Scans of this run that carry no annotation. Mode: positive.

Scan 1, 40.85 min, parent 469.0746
    248.9125 20
    250.2758 5
    251.0016 61
    272.8960 10
    338.2076 5
    383.9643 52
    385.0189 11
    412.8997 12
    421.8494 9
    430.9086 100
    431.9242 29
    432.8553 26
    448.8599 32
    450.1784 10
    451.0546 29
    452.0704 8
    453.1308 10
    467.1021 25

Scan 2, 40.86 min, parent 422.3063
    86.0672 9
    149.0644 5
    208.9565 6
    238.9041 16
    275.7078 5
    303.0339 5
    338.1935 5
    360.8800 21
    362.0457 8
    363.0022 13
    374.6611 8
    376.2199 8
    377.2000 5
    378.4283 5
    403.0125 21
    404.1454 16
    404.9925 22
    420.0071 100

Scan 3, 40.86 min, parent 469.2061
    249.0309 27
    251.0193 100
    272.8972 9
    338.2527 6
    383.9649 63
    385.0103 14
    412.7733 7
    421.7818 7
    430.8399 98
    431.9223 44
    432.8944 35
    433.8152 7
    448.8528 29
    450.0712 16
    451.0125 42
    452.0412 11
    452.9987 13
    467.0893 37

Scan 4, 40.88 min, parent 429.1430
    234.8961 19
    269.0678 3
    336.2276 9
    337.3601 4
    338.1670 12
    339.2711 4
    355.9336 4
    366.0144 9
    382.0721 19
    383.9106 100
    385.0708 20
    408.9482 4
    410.0085 4
    411.1865 15
    411.9324 22
    412.9225 4
    426.8891 13

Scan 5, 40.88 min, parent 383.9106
    336.2423 15
    337.2510 5
    338.1694 100
    339.3177 17

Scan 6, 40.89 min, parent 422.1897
    127.0672 5
    195.1503 8
    239.0950 28
    275.0450 5
    337.0209 9
    344.9612 5
    360.7397 58
    362.0111 17
    362.9130 10
    375.2854 9
    376.0419 22
    377.0994 18
    384.9029 5
    402.4231 6
    403.0457 38
    403.8819 16
    405.0213 42
    420.0367 100

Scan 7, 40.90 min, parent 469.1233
    249.0098 23
    250.9288 78
    272.8358 10
    383.9178 65
    385.0823 16
    412.8734 11
    421.9101 6
    422.7043 5
    430.8577 100
    431.8691 37
    432.8891 27
    433.8978 7
    448.8974 30
    450.0608 12
    451.0163 32
    451.9938 12
    452.9773 10
    467.1324 19

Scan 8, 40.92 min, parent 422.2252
    129.0346 4
    166.8592 4
    208.9720 6
    211.1600 4
    239.0643 22
    275.8325 4
    285.0439 6
    333.7375 4
    360.7793 31
    361.9797 9
    374.3996 13
    376.1895 23
    384.8141 12
    402.1533 6
    402.8844 21
    404.1156 23
    405.0369 38
    420.0507 100

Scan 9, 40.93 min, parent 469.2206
    249.0765 22
    250.8922 88
    272.9113 9
    384.0390 72
    385.0610 11
    412.8731 11
    420.8515 6
    421.8316 9
    422.8823 6
    430.9176 100
    431.8199 40
    432.7982 33
    448.9387 22
    450.0030 15
    450.9272 34
    452.0380 14
    453.1052 9
    467.0833 27

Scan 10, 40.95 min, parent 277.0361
    198.9892 12
    216.9293 100
    231.0827 17
    259.1777 30
    259.8163 3

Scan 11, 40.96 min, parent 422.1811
    123.1077 6
    238.9666 25
    250.9359 6
    334.8586 6
    343.0233 6
    360.0603 8
    361.0330 37
    363.0215 25
    374.6863 12
    375.8313 10
    377.1103 12
    387.0919 7
    401.9884 6
    403.2084 51
    404.2914 16
    404.9718 41
    405.6804 9
    420.0733 100

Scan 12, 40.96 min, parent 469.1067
    248.9476 24
    250.8546 79
    272.9015 11
    384.0173 58
    385.0497 11
    412.9680 10
    415.0181 6
    421.9219 7
    422.9771 7
    430.8098 100
    431.7834 35
    432.9106 32
    448.9120 26
    449.9294 13
    450.9699 38
    452.0596 13
    452.9284 12
    467.0809 19

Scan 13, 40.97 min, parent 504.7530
    248.9691 48
    249.9286 7
    250.9036 16
    277.0265 95
    277.9816 21
    278.9272 9
    291.0826 6
    292.0752 3
    292.9223 100
    384.0386 15
    456.8116 4
    458.7784 4
    469.1540 3
    484.8770 6
    486.0420 8
    486.9802 13
    487.9793 5
    503.1101 11

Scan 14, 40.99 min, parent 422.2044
    208.7868 4
    238.9709 18
    240.2024 5
    276.0820 7
    293.9570 4
    312.6834 4
    348.3351 4
    361.0108 18
    375.1973 7
    376.4113 8
    378.3334 5
    384.9498 8
    387.0521 10
    393.2164 5
    402.9809 30
    404.0560 15
    404.7605 21
    419.9850 100

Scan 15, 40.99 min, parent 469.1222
    249.1053 21
    250.9574 82
    272.9917 11
    338.3222 7
    384.0327 60
    385.0930 13
    412.8253 11
    421.7930 7
    430.8148 100
    431.8400 48
    432.9868 40
    433.9629 6
    448.8694 25
    449.9374 14
    451.0154 33
    452.1152 12
    453.0505 7
    466.9912 25

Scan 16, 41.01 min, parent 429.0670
    234.8961 18
    336.1482 11
    337.2309 2
    338.2191 12
    339.2056 3
    356.1289 2
    366.1088 9
    381.9547 20
    383.9629 100
    384.9824 18
    408.8933 5
    410.0594 4
    411.2564 16
    411.9919 19
    412.9151 3
    426.9889 10

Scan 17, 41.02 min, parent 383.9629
    336.1316 14
    338.1305 100
    339.1800 15

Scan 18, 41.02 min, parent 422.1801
    86.1039 7
    211.2307 4
    239.0556 12
    275.9941 6
    356.9262 7
    361.0161 24
    362.0370 8
    363.0456 7
    368.7496 7
    376.1195 13
    380.0676 8
    384.9940 10
    402.1043 15
    402.9641 24
    404.4377 22
    405.1120 33
    405.9775 5
    420.0085 100

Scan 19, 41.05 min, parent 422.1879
    127.0903 6
    171.1107 4
    238.9682 9
    242.2650 5
    275.9986 6
    309.2678 5
    350.0510 4
    360.6942 34
    361.8159 12
    362.9206 10
    374.1370 9
    374.9585 10
    376.0781 8
    376.9870 4
    403.0845 20
    404.1664 21
    404.9871 31
    419.9892 100

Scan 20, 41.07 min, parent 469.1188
    249.0086 20
    250.9982 78
    272.9948 9
    383.9771 57
    385.0832 9
    412.7927 13
    413.8570 5
    420.8270 5
    421.8900 7
    430.7917 100
    431.9057 38
    432.8999 28
    448.8348 22
    449.9808 10
    451.0144 36
    452.2615 12
    452.9532 6
    467.0316 20

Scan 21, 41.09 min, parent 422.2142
    239.0575 11
    265.1820 8
    335.1290 8
    336.6562 11
    361.0233 38
    363.0285 8
    374.4537 8
    376.0162 16
    377.0532 12
    384.9289 7
    386.0700 9
    387.1555 7
    402.9869 38
    404.2701 31
    404.9812 26
    406.0297 9
    419.9771 97
    422.2097 100

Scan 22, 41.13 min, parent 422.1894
    239.0350 14
    275.0595 6
    336.0906 5
    360.4142 8
    361.0473 11
    362.0511 4
    363.0216 7
    374.4185 14
    376.0028 18
    377.1991 7
    385.3629 5
    387.2744 8
    402.3802 8
    403.0513 20
    403.9560 16
    404.9820 32
    406.4047 5
    420.0619 100

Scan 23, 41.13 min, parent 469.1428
    249.0583 24
    251.0351 61
    272.8267 10
    283.1239 6
    384.0490 46
    385.0804 7
    412.8492 10
    413.9051 6
    421.7726 5
    430.8458 100
    431.9171 36
    432.8651 28
    448.8179 27
    449.9979 9
    450.9447 33
    452.0240 7
    453.1054 7
    466.9760 20

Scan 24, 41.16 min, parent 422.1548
    171.1628 7
    208.9278 9
    239.1089 5
    252.8820 5
    275.9842 5
    338.9356 5
    360.1866 13
    360.8746 39
    361.7560 9
    363.0939 27
    374.7224 10
    376.1467 12
    377.1738 5
    384.8430 6
    402.4482 13
    403.3438 22
    405.0280 33
    420.1176 100

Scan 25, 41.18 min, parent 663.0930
    551.1358 17
    607.0349 100
    608.0967 12

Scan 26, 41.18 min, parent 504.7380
    248.9104 41
    250.0049 7
    251.0121 15
    265.0161 3
    277.0262 78
    278.0940 17
    279.0046 7
    291.0608 6
    292.8841 100
    384.0073 15
    385.0373 3
    427.0110 3
    468.8539 5
    484.9098 6
    485.9643 9
    486.9676 17
    487.9332 5
    502.9531 14

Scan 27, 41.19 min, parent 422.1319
    166.9466 6
    209.0602 8
    235.2139 14
    239.0601 24
    241.0941 7
    295.1049 7
    360.0494 10
    361.1581 40
    362.0027 17
    362.9601 6
    374.1955 11
    375.0822 12
    385.0055 8
    402.0971 18
    403.1971 23
    404.2486 31
    405.0765 38
    419.9702 100

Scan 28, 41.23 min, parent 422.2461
    86.0657 15
    171.0712 8
    238.9813 16
    241.1843 7
    302.1000 6
    336.7391 12
    360.1222 6
    360.8939 21
    363.1301 12
    374.4576 14
    376.3651 11
    377.4130 11
    385.0695 13
    402.2496 7
    403.0111 19
    403.9449 12
    405.0420 29
    420.1354 100

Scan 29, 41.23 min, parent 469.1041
    248.9634 21
    251.0678 71
    272.8792 8
    384.0817 43
    384.9800 9
    412.8671 9
    413.8987 6
    415.0033 6
    421.8262 6
    430.7608 100
    431.9304 32
    432.9275 21
    448.8375 27
    450.1452 14
    451.0838 25
    452.0504 9
    453.0585 10
    466.9839 15

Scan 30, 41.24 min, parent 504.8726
    249.0474 25
    249.9811 5
    251.0038 14
    276.9809 55
    278.0167 12
    278.9613 7
    291.0550 6
    293.0008 100
    384.0993 13
    385.0484 2
    456.8928 4
    468.7904 4
    484.8693 6
    486.1789 11
    487.0092 9
    487.9467 4
    496.9633 2
    503.0509 9

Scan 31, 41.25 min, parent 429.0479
    234.9915 17
    268.9816 2
    336.1402 11
    337.1703 2
    338.2000 13
    339.2087 3
    355.8027 3
    366.0078 9
    382.0918 16
    383.8813 100
    385.0235 18
    408.8838 6
    410.0655 4
    410.9673 7
    411.7308 27
    412.8352 3
    426.8723 12

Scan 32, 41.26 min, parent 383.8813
    336.1524 15
    337.2655 6
    338.2079 100
    339.2052 14

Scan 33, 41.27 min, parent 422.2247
    126.9718 6
    209.0981 6
    238.9799 24
    240.0858 4
    360.9964 21
    362.0293 9
    363.0436 13
    364.0846 4
    376.0567 17
    376.9411 8
    384.9513 8
    385.9976 5
    402.2914 4
    402.9112 34
    403.9663 16
    404.9920 33
    406.0372 4
    419.9917 100

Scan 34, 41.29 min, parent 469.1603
    249.0490 22
    250.9412 100
    273.0190 10
    338.3047 5
    384.1034 58
    385.1625 11
    412.7815 10
    421.8695 7
    422.9348 5
    430.8932 95
    431.8681 35
    432.9174 35
    448.8354 24
    449.8895 13
    450.9558 34
    452.0266 11
    452.9575 7
    467.0036 26

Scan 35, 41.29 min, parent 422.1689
    86.1166 11
    208.8153 4
    239.0278 10
    336.8012 9
    340.8578 6
    354.8033 6
    361.0428 28
    362.0513 6
    362.8417 4
    367.0777 8
    376.2419 9
    377.1149 15
    378.0757 5
    402.0431 7
    402.9500 20
    404.0779 16
    405.0750 30
    420.0427 100

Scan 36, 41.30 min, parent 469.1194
    248.9650 18
    250.8866 81
    254.9879 5
    272.8681 10
    383.9437 44
    385.1052 13
    412.9445 11
    421.0701 4
    430.9068 100
    431.8941 38
    432.8580 26
    433.9338 4
    448.8786 27
    450.0584 16
    450.9674 36
    451.9935 6
    453.0256 12
    467.0555 23

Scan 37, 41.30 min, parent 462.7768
    234.9183 11
    248.9916 51
    250.1272 12
    250.9073 100
    426.8951 3
    442.9330 4
    444.1767 4
    444.9986 5
    445.8685 2
    460.9514 3

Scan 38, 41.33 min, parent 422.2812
    208.8748 5
    239.0866 19
    267.2176 3
    284.8148 3
    312.9208 4
    337.8401 3
    349.2703 3
    361.1015 19
    362.0036 4
    363.0006 15
    375.0299 4
    376.3231 11
    401.7355 4
    403.1034 11
    404.0211 16
    404.8547 40
    406.1192 10
    420.0952 100

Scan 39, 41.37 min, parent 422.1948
    85.9241 5
    223.1451 7
    239.0732 19
    276.0600 4
    337.1121 4
    342.2425 5
    361.0662 13
    362.3433 8
    363.2040 10
    375.0406 8
    376.1926 9
    377.2915 7
    383.6960 4
    386.2024 6
    402.8560 23
    404.0670 11
    405.0179 25
    420.0474 100

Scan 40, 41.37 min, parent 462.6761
    235.0136 12
    249.0131 58
    250.2095 17
    250.8977 100
    426.9952 3
    442.8070 4
    444.0283 3
    444.9964 6
    460.7875 4

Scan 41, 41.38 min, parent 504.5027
    249.0141 42
    250.0138 7
    250.9872 13
    277.0302 100
    278.0294 14
    278.9771 8
    291.0339 10
    292.8983 81
    384.0583 13
    385.0317 3
    456.7102 6
    458.7732 4
    468.9472 4
    484.8511 14
    486.0504 11
    487.0074 14
    488.0199 4
    502.0252 5

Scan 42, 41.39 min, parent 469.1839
    248.9703 19
    250.8625 99
    272.9291 10
    383.9692 44
    385.0572 9
    412.9872 11
    413.9580 6
    420.8790 6
    421.8496 6
    430.8914 100
    431.8701 34
    432.9289 27
    448.8743 24
    449.8803 11
    450.9532 31
    452.0238 11
    452.9753 8
    467.0574 23

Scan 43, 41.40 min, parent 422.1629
    208.9440 5
    239.0784 27
    275.7600 5
    347.1833 6
    360.9456 26
    361.9828 6
    362.8108 6
    374.0753 24
    374.8586 6
    376.1513 13
    376.9789 8
    385.1851 13
    388.0584 6
    401.8355 5
    403.0938 28
    404.1523 13
    404.9429 52
    420.0790 100

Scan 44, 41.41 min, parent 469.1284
    249.0385 18
    250.9973 85
    272.8810 10
    274.9764 4
    384.0018 48
    385.0816 10
    412.8958 12
    414.8849 4
    421.8618 7
    430.7956 100
    431.8831 43
    432.9549 29
    448.7919 24
    449.8589 10
    450.9612 29
    452.0256 6
    452.9395 13
    467.0094 20

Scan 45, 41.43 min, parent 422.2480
    208.8566 4
    239.0854 14
    285.0112 4
    307.0134 4
    342.3519 4
    354.9807 5
    360.9460 14
    362.0773 5
    363.0739 18
    375.0208 9
    376.1222 12
    376.9391 13
    377.9231 4
    380.9626 5
    384.8446 5
    402.4250 18
    403.1623 22
    419.9886 100

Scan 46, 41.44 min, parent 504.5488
    248.9521 43
    249.9409 6
    250.9514 12
    277.0115 100
    278.0056 19
    278.9297 7
    291.0652 11
    292.9528 95
    384.1172 12
    385.1864 4
    458.7293 3
    468.9452 5
    484.9219 10
    485.9034 8
    486.9261 21
    487.8787 5
    497.0085 4
    502.0721 5

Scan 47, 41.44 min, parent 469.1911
    249.0042 16
    249.9798 5
    251.0089 100
    272.9290 7
    384.1119 44
    385.0431 8
    412.9135 8
    420.7699 4
    422.0323 8
    430.7809 81
    431.8893 38
    432.9352 26
    448.9282 21
    449.8680 15
    450.9648 39
    452.0528 11
    453.0013 14
    466.9946 24

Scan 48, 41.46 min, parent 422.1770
    239.1302 25
    284.8774 4
    336.8477 8
    360.1045 8
    360.9625 24
    361.9758 7
    362.9393 8
    373.9911 8
    374.7606 17
    375.9589 11
    377.0438 10
    384.9139 8
    385.8913 6
    387.0044 7
    402.8181 37
    403.9246 21
    405.0607 38
    419.9816 100

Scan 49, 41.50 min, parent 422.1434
    239.2000 12
    303.2669 6
    334.8291 7
    336.2221 6
    339.2460 5
    360.1136 8
    361.0619 37
    363.0019 10
    374.0976 9
    374.8927 22
    376.2166 8
    377.1548 6
    378.2504 9
    386.9023 7
    403.2525 8
    404.7668 45
    405.8116 9
    420.1409 100

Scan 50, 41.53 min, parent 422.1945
    208.7749 4
    239.0877 20
    275.1641 9
    284.8947 7
    336.8309 8
    352.9959 4
    360.8774 12
    362.0489 13
    363.0734 13
    373.8439 8
    375.0711 4
    376.1107 17
    376.9932 9
    386.8200 4
    403.3346 18
    404.9332 41
    405.8862 4
    420.0275 100

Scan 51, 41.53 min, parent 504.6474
    249.0130 39
    250.0935 8
    250.8316 12
    276.9818 73
    278.0231 14
    279.0039 7
    291.1079 6
    292.3562 6
    293.0263 100
    384.0548 12
    385.1581 4
    456.7024 3
    468.8885 4
    484.8011 8
    485.8224 9
    486.9985 15
    487.9501 4
    502.9941 10

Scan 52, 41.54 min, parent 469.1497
    249.0533 17
    250.8255 83
    272.9443 10
    283.0610 4
    383.9582 40
    385.0114 9
    412.8882 9
    413.9390 6
    421.8658 4
    430.8106 100
    431.8026 29
    432.9149 28
    448.7524 24
    449.7805 7
    450.9853 28
    451.9522 8
    452.9207 6
    467.0215 21

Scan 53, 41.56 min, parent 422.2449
    86.0945 16
    148.9555 5
    209.0446 7
    226.1154 4
    239.1573 21
    313.1587 4
    337.7022 6
    360.8459 37
    361.9424 13
    363.0618 12
    376.2527 11
    376.9054 9
    384.8423 5
    386.2984 4
    403.0446 25
    404.0945 35
    404.8376 39
    420.0474 100

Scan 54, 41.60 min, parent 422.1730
    86.0736 6
    127.0606 6
    166.9658 7
    171.1723 4
    223.0738 5
    239.0871 13
    272.8953 4
    275.9554 6
    303.1084 9
    336.9015 10
    354.7880 5
    360.9947 16
    361.9949 11
    362.9590 5
    385.2330 6
    404.8785 30
    406.0067 5
    420.1164 100

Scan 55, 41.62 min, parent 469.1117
    249.0199 15
    250.8424 74
    254.8995 5
    272.9367 9
    384.0671 34
    385.1145 8
    412.9455 9
    421.9171 6
    422.8820 4
    430.9081 100
    431.9175 30
    432.8301 26
    448.8326 27
    449.8246 11
    450.9374 26
    452.0174 8
    452.9888 8
    467.1158 19

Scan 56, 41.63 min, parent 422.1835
    86.0671 10
    148.8986 9
    170.8980 7
    222.9286 6
    238.9370 13
    336.9623 7
    360.1054 7
    360.9047 15
    361.9664 8
    362.8234 9
    374.9757 6
    376.1311 19
    385.0315 12
    402.3441 9
    403.0674 14
    403.9582 35
    404.8853 31
    419.9997 100

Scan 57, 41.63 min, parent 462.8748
    234.8864 8
    249.0101 38
    250.1690 14
    251.0111 100
    426.9306 3
    442.9142 3
    444.1352 3
    444.9237 4
    446.0004 2
    460.9883 4

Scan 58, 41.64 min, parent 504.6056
    248.9832 35
    249.9838 7
    250.8648 16
    264.8594 4
    277.0182 73
    278.0085 19
    278.9938 7
    291.0198 8
    292.8908 100
    384.1230 13
    456.7049 4
    458.7786 4
    468.9809 5
    484.7526 10
    485.9854 7
    486.9001 17
    487.8504 6
    503.0226 9

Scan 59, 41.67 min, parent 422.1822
    86.0850 4
    239.1129 20
    301.7896 3
    335.1628 3
    336.7850 5
    347.2096 3
    361.0352 16
    362.0026 5
    363.0105 7
    374.9788 5
    376.0482 11
    377.0375 5
    378.2987 6
    384.7568 4
    387.0731 6
    402.1781 11
    403.3639 19
    420.0379 100

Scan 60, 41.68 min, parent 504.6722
    248.9938 32
    249.9677 5
    250.8938 14
    276.9896 71
    278.0149 13
    278.8988 5
    291.0696 6
    292.9172 100
    384.0533 10
    385.1349 3
    456.7891 4
    458.6840 2
    468.9158 4
    484.8224 8
    486.0826 8
    486.9605 14
    487.7901 4
    503.0611 8

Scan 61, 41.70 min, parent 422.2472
    166.9099 4
    170.9957 5
    239.0322 12
    337.9605 4
    360.1834 9
    361.0678 21
    362.2083 8
    362.9829 8
    373.9177 5
    374.7853 6
    376.0553 13
    385.0995 4
    386.9883 5
    403.2400 16
    404.2998 8
    405.0307 32
    406.1783 6
    420.0240 100

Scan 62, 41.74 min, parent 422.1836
    86.0611 10
    208.9753 11
    239.0999 26
    284.8985 8
    293.1830 7
    312.9918 6
    360.9882 15
    362.9923 15
    374.0373 13
    374.9314 8
    376.0654 27
    402.3146 6
    403.0509 23
    404.2869 16
    405.0981 43
    405.7747 7
    415.3475 6
    419.9890 100

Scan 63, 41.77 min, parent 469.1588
    249.0398 19
    250.9182 100
    272.7574 9
    383.3717 6
    384.0304 31
    385.0962 12
    412.9243 8
    413.9739 6
    421.0673 5
    430.8774 91
    431.9132 37
    432.8897 28
    448.9334 34
    450.1009 12
    450.9395 26
    451.9693 11
    453.0080 11
    467.0979 21

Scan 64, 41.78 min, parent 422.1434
    149.0574 4
    208.8340 4
    235.0602 4
    239.0264 15
    328.8955 5
    360.0346 7
    361.0038 20
    362.0027 16
    363.0668 14
    371.3925 6
    374.8773 11
    376.2556 17
    377.1974 6
    384.9870 4
    403.4392 20
    404.1523 12
    405.1362 37
    420.0736 100

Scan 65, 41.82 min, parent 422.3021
    238.9999 20
    253.0877 8
    267.2527 5
    336.3742 5
    361.0069 45
    361.9511 6
    362.8846 7
    374.9847 17
    376.0345 14
    377.2415 9
    378.2078 5
    385.0055 7
    387.2410 7
    403.0233 12
    404.2172 14
    405.0495 29
    405.8685 6
    420.0894 100

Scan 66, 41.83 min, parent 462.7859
    235.0023 8
    249.0130 37
    250.1772 15
    250.9205 100
    426.8557 3
    442.9748 4
    443.8573 2
    444.9421 5
    461.0779 3

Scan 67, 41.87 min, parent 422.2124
    239.0870 15
    275.2844 4
    336.8051 7
    359.8807 7
    360.9806 23
    361.9251 8
    363.0604 9
    374.7689 6
    376.1101 14
    377.0874 3
    379.7911 4
    385.1739 8
    387.0602 4
    402.3900 9
    403.1236 22
    404.1664 9
    405.0574 22
    420.0797 100

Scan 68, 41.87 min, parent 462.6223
    234.9610 11
    249.0119 58
    250.2047 14
    250.8713 100
    442.8843 4
    444.0380 3
    444.9657 4
    460.9773 3

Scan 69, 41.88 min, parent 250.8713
    203.1939 3
    206.9373 4
    231.1229 32
    232.7879 11
    249.0638 100

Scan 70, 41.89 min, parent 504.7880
    248.9383 23
    250.1564 6
    250.9632 13
    264.7963 3
    276.9338 44
    278.0051 10
    278.9611 6
    290.9369 4
    293.0281 100
    383.9962 9
    456.7083 4
    458.7265 3
    468.8535 4
    484.8604 6
    485.8491 6
    486.9156 15
    487.9122 3
    503.0976 10

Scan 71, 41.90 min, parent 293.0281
    192.1068 11
    207.7887 6
    238.9242 7
    245.0154 8
    247.1107 3
    257.0087 100
    258.1388 15
    274.8171 16
    290.9781 88

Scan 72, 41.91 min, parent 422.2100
    149.0247 5
    166.9414 9
    233.1030 5
    239.1275 12
    285.1223 6
    336.3138 11
    343.0262 5
    359.8117 5
    361.0588 24
    361.9554 12
    362.9644 20
    374.8909 11
    376.0928 6
    403.0878 29
    403.9142 13
    405.0475 44
    405.9197 5
    420.1358 100

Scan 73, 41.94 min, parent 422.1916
    149.0318 4
    155.1602 5
    208.7949 5
    239.1746 9
    273.8969 8
    336.8407 5
    354.9893 5
    361.0931 22
    361.9695 9
    363.0613 13
    374.9315 6
    376.1589 8
    384.9852 10
    386.9618 8
    403.3401 19
    404.0726 5
    405.0193 42
    419.9547 100

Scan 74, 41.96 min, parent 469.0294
    249.0782 14
    250.9825 69
    272.9203 10
    384.0583 29
    385.0233 5
    412.8593 10
    420.9540 4
    421.9449 4
    423.0056 5
    430.8075 100
    431.8112 31
    432.9038 22
    448.7427 26
    449.8958 12
    451.0278 19
    452.0898 6
    453.0146 8
    467.1339 18

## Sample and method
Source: Natronocalculus amylovorans
Instrument: LTQ XL
This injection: setting: hypersaline lake isolate; material: archaeal biomass lipid extract
Title: Lipidome of archaea From Hypersaline Lakes2
